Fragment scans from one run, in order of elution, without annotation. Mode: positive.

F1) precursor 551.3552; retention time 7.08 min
strong (>30%): 551.3547
medium (5-30%): 184.0730
weak (<5%): 86.0963 127.0363 171.0624 184.1692 185.0769 199.0937 465.2445

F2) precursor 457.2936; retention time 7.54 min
strong (>30%): 69.0698 81.0697 137.1322 457.2899
medium (5-30%): 83.0853 93.0697 95.0853 107.0853 109.1010 121.1009 123.1166 135.0801 135.1165 163.0750 163.1477 181.1581 189.0906 439.2780

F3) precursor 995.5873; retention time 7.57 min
strong (>30%): 537.3022 699.3531 995.5875
medium (5-30%): 700.3562
weak (<5%): 347.0933 365.1043 421.1303 538.3057 833.5347

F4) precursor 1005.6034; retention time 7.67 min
strong (>30%): 465.1306 609.2596 637.2911 680.3087
medium (5-30%): 135.0801 364.0706 412.1556 421.1405 438.1432 440.1877 442.2030 448.1271 466.1337 483.2048 485.2220 610.2626 638.2944 681.3115

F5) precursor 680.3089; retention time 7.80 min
strong (>30%): 412.1557 465.1306 609.2597 680.3082
medium (5-30%): 147.1165 316.1897 317.1932 336.0751 364.0707 421.1407 438.1432 440.1888 442.2036 448.1267 466.1334 483.2052 610.2627 637.2913

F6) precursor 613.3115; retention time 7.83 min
strong (>30%): 613.3111
weak (<5%): 67.0542 81.0697 93.0698 95.0853 107.0854 109.1009 149.1322 275.1633 325.1388 446.1951

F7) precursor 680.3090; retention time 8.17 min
strong (>30%): 368.1611 412.1559 465.1307 609.2599 680.3091
medium (5-30%): 270.0420 336.0759 364.0707 421.1408 438.1433 440.1883 442.2029 447.1176 448.1261 466.1335 483.2057 610.2632 637.2911

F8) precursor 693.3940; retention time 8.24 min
strong (>30%): 395.1452 693.3929
medium (5-30%): 316.1898 321.2392 323.1607 341.1347 351.1556 396.1486

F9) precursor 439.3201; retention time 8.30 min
strong (>30%): 69.0698 81.0697 83.0853 85.0646 95.0853 107.0853 109.1010 121.1010 123.1166 135.1166 165.0907 439.3232
medium (5-30%): 57.0701 93.0696 133.1010 147.1164 149.1322 421.3125

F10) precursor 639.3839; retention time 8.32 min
strong (>30%): 341.1348 639.3841
medium (5-30%): 342.1382

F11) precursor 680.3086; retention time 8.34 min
strong (>30%): 412.1558 465.1306 609.2596 680.3097
medium (5-30%): 270.0417 288.0519 336.0757 364.0707 368.1610 421.1407 438.1430 440.1874 442.2030 447.1171 448.1273 466.1333 610.2630 637.2913

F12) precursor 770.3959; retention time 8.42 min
strong (>30%): 434.1327
medium (5-30%): 337.2729 354.1666 435.1360
weak (<5%): 81.0698 95.0854 770.3922

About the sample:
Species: Alternaria
Acquired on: Q Exactive
Time: 3 weeks
Extract: ethyl acetate
Method: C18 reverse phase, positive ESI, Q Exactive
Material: fungal culture extract
Study: Chemical and Genetic Fungal Diversity
